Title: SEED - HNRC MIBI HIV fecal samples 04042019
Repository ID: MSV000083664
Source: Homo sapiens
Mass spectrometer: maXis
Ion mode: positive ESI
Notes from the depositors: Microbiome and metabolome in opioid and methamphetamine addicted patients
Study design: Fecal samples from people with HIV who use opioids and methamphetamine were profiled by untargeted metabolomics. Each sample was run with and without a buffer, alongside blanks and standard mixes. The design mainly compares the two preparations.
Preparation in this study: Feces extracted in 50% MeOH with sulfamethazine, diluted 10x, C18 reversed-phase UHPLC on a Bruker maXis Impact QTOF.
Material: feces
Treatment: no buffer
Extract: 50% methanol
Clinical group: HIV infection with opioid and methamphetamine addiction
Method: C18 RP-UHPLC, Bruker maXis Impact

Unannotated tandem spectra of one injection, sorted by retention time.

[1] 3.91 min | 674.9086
# Mass	I(rel)
87.046	12
89.062	65
111.047	11
133.089	100
137.063	8
155.074	15
175.101	7
177.117	35
199.103	10
217.111	11
239.156	7
243.129	9
261.139	16
287.157	9
305.166	17
331.185	11
349.194	18
375.214	7
393.223	20
437.250	24
481.277	20
525.305	14

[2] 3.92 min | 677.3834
# Mass	I(rel)
87.046	1
89.061	5
111.046	1
133.088	7
155.073	1
177.115	2
217.109	1
243.127	1
261.136	1
287.153	1
305.163	2
349.191	2
393.219	2
437.245	3
481.272	3
525.300	2
569.327	1
674.372	12
674.873	8
675.374	4
675.874	1
677.380	100

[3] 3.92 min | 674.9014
# Mass	I(rel)
87.046	15
89.061	65
111.046	9
131.072	9
133.088	100
155.073	15
177.115	38
199.099	11
217.109	15
243.127	12
261.136	22
287.155	13
305.163	28
331.181	10
349.191	32
375.210	8
393.218	34
437.246	43
481.273	39
482.278	9
525.299	23
569.326	14

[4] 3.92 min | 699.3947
# Mass	I(rel)
87.045	2
89.061	6
133.088	10
155.073	1
177.115	4
261.137	2
287.155	1
305.163	3
349.192	3
375.207	1
393.218	3
437.245	4
481.273	4
482.277	1
525.301	3
526.306	1
569.329	2
696.386	12
696.888	7
697.385	5
697.886	2
699.394	100

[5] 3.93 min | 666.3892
# Mass	I(rel)
87.046	18
89.061	66
111.046	13
133.088	100
137.061	10
155.073	14
177.115	38
199.099	12
217.109	15
243.127	12
261.135	28
287.154	13
305.164	32
349.192	35
375.211	9
393.218	43
437.246	48
438.249	11
481.273	49
482.276	11
525.300	30
569.327	14

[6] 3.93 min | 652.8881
# Mass	I(rel)
87.045	17
89.061	75
95.051	5
111.045	14
113.061	8
131.073	7
133.088	100
137.062	10
155.073	15
175.099	7
177.115	34
195.127	6
199.100	9
239.153	8
243.127	8
283.181	6
287.154	8
331.183	7
375.208	5
437.246	7
481.274	6
525.300	6

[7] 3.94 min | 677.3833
# Mass	I(rel)
87.045	2
89.061	7
111.045	1
133.088	11
137.061	1
155.073	1
177.115	4
199.100	1
243.127	1
261.136	2
305.164	2
349.191	3
393.218	3
437.245	4
481.273	4
525.301	3
569.331	2
674.372	10
674.873	8
675.375	3
675.875	1
677.380	100

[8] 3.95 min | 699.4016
# Mass	I(rel)
87.045	1
89.061	5
133.088	7
155.072	1
177.115	3
217.109	1
243.127	1
261.136	1
287.154	1
305.165	2
331.182	1
349.192	2
393.218	2
437.247	3
481.273	3
525.300	2
569.328	1
696.385	12
696.887	8
697.387	5
697.890	2
699.394	100

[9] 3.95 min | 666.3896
# Mass	I(rel)
87.046	18
89.061	63
111.046	12
131.072	8
133.088	100
155.073	9
177.115	37
217.108	13
239.153	12
243.126	11
261.137	22
305.163	30
349.192	32
393.218	41
394.223	10
419.236	9
437.246	56
481.273	46
482.274	11
525.301	39
569.327	19
613.356	9

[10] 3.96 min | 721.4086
# Mass	I(rel)
87.045	1
89.061	5
133.088	9
155.072	1
177.115	4
217.109	1
261.137	2
287.155	1
305.163	3
349.191	3
393.218	3
437.245	4
481.274	4
482.276	1
525.300	4
526.303	1
569.328	2
718.399	10
718.901	8
719.401	5
719.901	2
721.408	100

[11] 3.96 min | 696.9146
# Mass	I(rel)
87.045	11
89.061	62
111.046	9
133.088	100
137.062	9
155.072	12
177.115	36
199.099	10
217.109	12
243.127	9
261.136	22
287.154	14
305.164	25
331.181	11
349.191	28
375.209	9
393.219	35
437.245	40
481.273	45
482.276	10
525.300	34
569.328	18

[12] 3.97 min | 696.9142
# Mass	I(rel)
87.045	13
89.061	56
111.045	9
131.072	9
133.088	100
137.061	10
155.073	10
177.115	34
199.099	12
217.109	11
261.136	16
287.154	11
305.164	20
331.181	10
349.191	21
393.217	28
437.245	35
481.272	39
482.275	10
525.299	33
569.327	19
613.356	9

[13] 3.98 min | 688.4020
# Mass	I(rel)
87.046	16
89.061	64
111.045	10
131.072	9
133.087	100
155.073	13
177.115	33
180.105	12
199.100	9
217.108	13
261.134	20
287.154	13
305.164	27
349.190	27
393.217	37
437.246	44
481.273	44
482.275	9
525.299	36
526.304	10
569.326	21
613.356	10

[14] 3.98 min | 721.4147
# Mass	I(rel)
87.045	1
89.061	4
131.072	1
133.088	8
155.072	1
177.115	3
217.108	1
261.136	1
305.163	2
331.181	1
349.191	2
393.217	2
437.244	2
481.272	3
482.275	1
525.299	2
569.327	1
718.398	12
718.900	8
719.402	4
719.904	2
721.407	100

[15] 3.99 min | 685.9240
# Mass	I(rel)
87.045	18
89.061	78
111.046	12
133.088	100
137.063	14
155.072	17
177.115	46
217.108	19
239.152	11
243.127	12
261.136	22
287.151	12
305.164	37
331.181	13
349.189	32
393.218	41
437.245	52
481.272	55
482.276	13
525.300	37
569.327	29
613.352	13

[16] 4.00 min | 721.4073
# Mass	I(rel)
87.045	1
89.061	4
111.045	1
133.088	6
177.115	2
217.108	1
261.136	1
305.163	2
349.190	3
393.217	3
437.244	3
438.247	1
481.272	3
482.275	1
525.299	3
569.327	2
613.352	1
718.398	10
718.900	7
719.402	4
719.901	1
721.406	100

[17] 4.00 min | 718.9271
# Mass	I(rel)
87.045	13
89.061	62
131.072	9
133.088	100
155.072	10
177.115	41
217.108	11
243.127	9
261.135	19
287.154	13
305.163	28
331.180	8
349.190	29
375.208	8
393.217	36
437.244	36
481.273	45
482.275	10
525.299	38
526.302	9
569.326	20
613.353	11

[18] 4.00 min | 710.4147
# Mass	I(rel)
87.045	13
89.061	62
111.045	9
131.072	9
133.087	100
137.062	9
177.115	37
217.109	10
243.127	12
261.135	22
287.153	8
305.162	23
331.181	10
349.190	30
393.217	31
437.245	39
481.271	37
482.277	8
525.297	36
526.302	11
569.326	18
613.356	10

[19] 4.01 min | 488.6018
# Mass	I(rel)
87.045	18
89.061	71
111.045	14
133.087	63
177.115	15
180.104	17
199.097	12
217.108	20
233.074	23
261.136	24
277.102	21
305.161	42
349.189	39
393.218	70
394.220	13
437.244	90
438.247	18
474.365	17
481.272	100
482.271	19
486.594	65
486.929	48

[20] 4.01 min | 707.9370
# Mass	I(rel)
87.046	17
89.061	57
131.071	10
133.087	100
137.061	9
155.072	9
175.099	8
177.115	37
217.108	11
221.142	8
261.135	18
287.153	10
305.162	22
349.189	24
393.217	33
437.244	31
481.272	38
525.299	39
526.302	9
569.326	24
613.355	10
706.385	9

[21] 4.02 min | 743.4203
# Mass	I(rel)
87.045	1
89.061	5
133.087	7
155.072	1
177.114	3
217.108	1
261.135	1
305.162	2
331.181	1
349.190	2
393.217	3
437.244	3
481.271	3
482.277	1
525.298	3
569.326	2
613.354	1
740.410	9
740.911	8
741.411	4
741.914	2
743.419	100

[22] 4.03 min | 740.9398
# Mass	I(rel)
87.045	13
89.061	57
131.072	8
133.087	100
177.115	40
199.098	8
217.108	8
221.142	8
261.135	16
287.153	11
305.163	24
331.179	8
349.190	30
375.207	9
393.217	27
419.235	8
437.244	36
481.271	38
525.298	34
526.302	8
569.326	21
613.353	11

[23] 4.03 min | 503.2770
# Mass	I(rel)
87.046	6
89.060	19
133.087	22
177.115	7
217.108	8
233.074	7
261.135	14
277.103	8
305.161	15
349.189	22
393.217	30
394.222	4
419.234	5
437.244	41
438.248	7
481.269	36
482.275	10
492.262	4
501.270	33
501.603	20
503.275	100

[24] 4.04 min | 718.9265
# Mass	I(rel)
87.045	13
89.061	58
111.046	6
113.060	9
131.072	8
133.087	100
137.061	9
155.072	7
175.099	6
177.114	33
221.141	8
239.152	7
243.127	7
283.179	6
287.155	5
331.182	6
349.189	4
375.209	5
393.216	4
437.245	6
481.271	5
525.303	4

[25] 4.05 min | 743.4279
# Mass	I(rel)
87.045	3
89.061	14
111.045	2
131.071	2
133.087	26
137.062	2
155.072	2
177.114	9
221.141	2
305.163	2
349.188	2
393.216	4
419.235	2
437.244	4
481.270	4
525.298	4
569.326	3
613.354	2
740.409	7
740.912	7
741.407	3
743.418	100

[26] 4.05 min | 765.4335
# Mass	I(rel)
87.045	1
89.061	4
133.087	7
177.114	3
217.108	1
243.125	1
261.134	1
305.162	2
331.178	1
349.189	3
393.217	3
437.244	3
481.270	3
525.298	3
526.301	1
569.324	2
613.352	1
762.423	9
762.925	7
763.426	3
763.927	1
765.432	100

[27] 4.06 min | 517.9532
# Mass	I(rel)
89.060	19
133.087	13
177.113	8
180.103	4
217.109	8
233.075	5
261.134	11
277.100	5
305.163	12
321.131	4
349.189	13
393.217	22
394.222	5
435.233	3
437.244	27
438.249	6
463.263	4
481.270	30
482.275	7
515.944	25
516.277	18
517.950	100

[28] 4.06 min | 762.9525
# Mass	I(rel)
87.045	11
89.061	57
131.072	9
133.087	100
134.091	9
175.099	10
177.114	41
199.099	9
221.141	9
261.135	13
283.179	9
287.153	11
305.162	19
331.179	8
349.189	23
393.216	28
437.244	35
481.270	37
525.298	34
526.302	9
569.324	29
613.351	14

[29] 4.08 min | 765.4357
# Mass	I(rel)
87.045	3
89.061	12
111.045	2
133.088	17
134.091	2
137.061	2
155.073	2
175.099	2
177.114	6
261.135	2
305.163	3
349.189	3
393.217	3
437.243	4
481.270	4
525.299	5
569.325	3
613.352	2
762.423	8
762.924	6
763.426	3
765.432	100

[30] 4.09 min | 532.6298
# Mass	I(rel)
87.046	4
89.061	15
131.072	3
133.087	15
155.072	3
177.114	6
217.108	3
261.133	6
305.163	10
349.189	12
393.217	15
394.221	3
437.243	22
438.244	6
479.258	3
481.270	23
482.276	6
525.299	21
526.298	6
530.619	23
530.956	19
532.625	100

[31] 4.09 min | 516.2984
# Mass	I(rel)
87.045	27
89.060	100
111.046	15
113.061	12
133.087	92
137.061	24
155.072	13
166.090	11
177.114	43
180.104	17
217.107	13
243.126	13
261.133	22
305.163	38
331.179	11
349.187	38
375.205	11
393.217	47
437.244	83
438.248	12
481.269	96
482.271	17

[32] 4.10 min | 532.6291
# Mass	I(rel)
87.045	7
89.060	46
95.049	7
133.087	39
155.071	7
177.114	17
217.106	9
233.074	8
261.135	13
305.162	15
349.189	17
393.215	31
394.219	6
437.243	42
438.245	11
481.271	43
482.277	9
525.297	42
526.302	8
530.619	30
530.954	19
532.625	100

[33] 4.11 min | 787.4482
# Mass	I(rel)
87.045	3
89.061	14
113.061	3
131.071	2
133.087	22
155.073	2
175.097	2
177.114	9
221.141	3
287.152	2
305.161	2
349.189	4
393.215	4
437.241	3
481.271	4
525.297	3
569.327	3
613.355	3
784.435	6
784.937	5
785.441	5
787.445	100

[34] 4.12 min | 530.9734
# Mass	I(rel)
87.045	25
89.061	62
99.046	9
111.045	12
133.088	100
137.060	15
155.071	9
177.114	31
199.097	11
217.106	12
261.135	21
271.111	25
287.151	9
305.164	19
349.187	32
393.217	41
437.244	61
438.247	11
481.270	59
482.275	17
525.296	63
526.300	10

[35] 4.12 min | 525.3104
# Mass	I(rel)
87.045	20
89.061	89
91.047	8
99.046	9
111.045	14
113.060	19
124.080	6
131.072	8
133.087	100
137.060	13
155.069	8
175.096	5
177.115	20
180.103	8
239.152	7
243.127	6
261.135	7
331.180	6
349.186	7
393.220	10
437.246	13
481.270	16

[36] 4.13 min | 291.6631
# Mass	I(rel)
72.081	3
91.055	15
105.070	6
117.071	14
120.082	16
129.072	9
138.038	100
139.042	10
140.035	3
146.098	3
156.048	3
160.114	4
181.045	29
250.163	69
251.166	14
268.172	4

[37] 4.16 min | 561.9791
# Mass	I(rel)
87.044	8
89.060	34
111.045	8
133.087	33
134.091	5
155.071	7
156.012	11
177.113	15
180.103	11
261.134	7
305.160	14
349.188	20
393.214	22
437.242	29
438.251	6
481.269	38
482.271	8
525.293	35
526.298	8
559.969	20
560.303	16
561.975	100

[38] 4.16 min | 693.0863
# Mass	I(rel)
87.045	14
89.061	63
111.044	8
113.060	8
131.071	11
133.087	100
137.061	7
155.072	8
175.098	8
177.114	36
195.126	7
221.142	7
261.131	6
283.178	10
305.160	14
327.205	10
349.189	15
393.217	16
437.243	16
481.269	20
525.295	15
569.323	10

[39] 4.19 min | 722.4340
# Mass	I(rel)
87.045	17
89.060	54
131.072	9
133.086	100
137.061	6
175.097	7
177.114	44
195.126	6
239.153	9
261.134	10
283.179	9
305.161	19
327.206	9
349.188	17
393.215	20
437.241	25
438.246	6
481.268	25
525.297	16
526.298	7
569.323	12
613.349	6

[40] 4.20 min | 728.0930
# Mass	I(rel)
87.045	11
89.060	77
113.060	13
131.071	10
133.087	100
175.098	10
177.113	33
261.135	22
283.180	12
305.161	26
349.188	50
393.215	44
394.217	10
437.242	51
438.246	11
481.269	46
525.294	38
526.300	18
569.321	29
613.347	16
726.063	10
726.398	22

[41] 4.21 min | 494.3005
# Mass	I(rel)
396.332	51
397.334	16
414.342	100
415.346	32
416.349	5
494.300	11

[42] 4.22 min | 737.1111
# Mass	I(rel)
87.045	18
89.060	47
99.045	7
113.060	9
131.071	7
133.087	100
137.060	6
175.099	8
177.114	42
221.140	8
239.152	8
261.135	6
283.177	10
305.160	16
327.203	8
349.186	18
371.230	8
393.217	21
437.242	17
481.268	20
525.293	22
569.322	10

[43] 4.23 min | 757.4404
# Mass	I(rel)
87.045	26
89.060	61
133.087	100
177.113	52
180.102	12
221.139	12
239.152	12
261.134	28
283.180	12
305.160	40
327.205	13
349.188	58
393.214	67
437.242	71
438.245	21
481.269	65
482.273	15
525.294	72
526.296	13
569.325	43
613.350	38
755.414	13

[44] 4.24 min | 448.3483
# Mass	I(rel)
128.071	21
161.134	4
273.225	4
428.322	4
430.337	100
431.341	33
432.344	5

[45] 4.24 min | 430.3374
# Mass	I(rel)
81.033	1
100.076	2
122.099	1
126.093	1
128.071	26
129.075	2
133.103	1
135.117	1
140.107	2
156.102	3
159.118	1
161.133	5
168.104	1
228.108	1
244.149	2
255.214	4
273.224	4
274.230	1
412.325	2
414.339	1
428.322	3
430.338	100

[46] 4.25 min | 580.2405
# Mass	I(rel)
84.081	30
108.045	8
129.055	22
140.018	18
147.066	14
156.013	93
157.015	11
241.102	7
243.153	8
259.146	40
260.155	44
261.160	15
277.157	13
297.149	6
405.205	9
406.215	100
407.218	28
416.170	53
417.172	14
423.219	12
424.198	9
562.231	10

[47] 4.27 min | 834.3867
# Mass	I(rel)
180.103	100
181.106	12
305.189	11
530.203	18
531.206	6

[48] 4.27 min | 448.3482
# Mass	I(rel)
128.071	14
161.134	9
180.103	5
255.214	8
273.224	20
274.227	4
383.298	4
428.320	8
430.336	100
431.340	30
432.349	4
448.345	8

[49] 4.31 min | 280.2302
# Mass	I(rel)
161.134	4
180.104	10
203.144	21
219.177	100
220.179	15
221.184	3

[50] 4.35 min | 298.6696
# Mass	I(rel)
70.995	4
91.054	19
98.006	25
105.070	6
117.070	22
120.081	16
129.070	10
131.086	4
138.038	100
139.041	8
140.033	5
140.053	3
146.097	4
155.028	12
156.048	10
158.098	3
169.080	15
187.091	4
195.060	14
250.161	86
251.164	16
268.172	8

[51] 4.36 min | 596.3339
# Mass	I(rel)
155.028	55
156.013	5
156.048	8
169.080	7
187.091	43
213.070	48
214.073	6
250.161	49
251.164	10
266.135	7
268.172	33
269.176	7
284.145	100
285.148	18
285.199	57
286.202	12
312.141	33
375.210	11
392.237	11
410.247	24
411.251	7
596.335	11

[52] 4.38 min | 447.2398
# Mass	I(rel)
143.085	8
156.102	2
161.133	3
181.104	2
183.117	3
209.135	3
255.215	3
257.087	3
273.224	7
309.145	2
327.159	70
328.164	14
329.162	2
343.122	3
345.170	6
428.322	4
429.228	3
430.335	11
431.340	4
447.239	100

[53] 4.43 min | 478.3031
# Mass	I(rel)
380.334	100
381.338	30
382.340	4
398.345	32
399.349	10
478.303	29

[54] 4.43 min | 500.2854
# Mass	I(rel)
380.335	79
381.338	22
382.342	3
500.285	100

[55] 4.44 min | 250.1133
# Mass	I(rel)
134.046	36
165.024	17
182.050	100
183.052	7
184.047	3
194.052	7
250.113	3

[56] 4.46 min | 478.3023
# Mass	I(rel)
184.073	5
380.334	100
381.338	30
382.344	7
398.346	32
399.349	10
478.302	28

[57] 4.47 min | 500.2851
# Mass	I(rel)
110.069	4
168.106	4
180.101	8
268.169	3
314.108	4
345.151	19
346.154	5
363.162	14
380.333	39
381.334	21
382.348	29
383.355	5
497.277	4
500.284	100

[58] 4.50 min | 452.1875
# Mass	I(rel)
108.043	13
109.101	5
110.070	9
120.084	6
136.076	10
145.062	5
156.011	100
156.077	7
157.015	10
160.076	6
162.089	6
180.101	7
218.156	11
273.221	5
274.225	8
404.294	5
406.313	15
408.320	10
431.338	20
432.345	6
449.266	6
450.295	6

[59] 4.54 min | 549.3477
# Mass	I(rel)
299.177	42
300.184	100
301.188	24
424.262	13
425.269	22
426.274	9
549.347	37

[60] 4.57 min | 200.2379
# Mass	I(rel)
114.128	2
116.143	23
117.145	1
200.238	100

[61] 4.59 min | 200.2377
# Mass	I(rel)
85.101	1
114.129	1
116.143	25
200.237	100

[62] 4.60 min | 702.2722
# Mass	I(rel)
288.054	1
341.185	1
498.140	1
516.148	1
546.227	2
547.236	1
570.229	1
572.209	1
612.239	5
613.245	2
614.238	1
654.246	1
654.750	1
699.262	3
699.765	2
700.262	2
700.766	1
702.272	100

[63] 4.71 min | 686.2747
# Mass	I(rel)
266.104	1
387.190	1
440.201	1
466.178	1
528.204	1
530.230	2
531.234	1
542.167	1
556.209	1
593.235	1
596.243	9
597.245	3
598.244	1
638.250	2
638.751	2
639.253	1
639.753	1
683.266	5
683.768	4
684.268	2
684.770	1
686.275	100
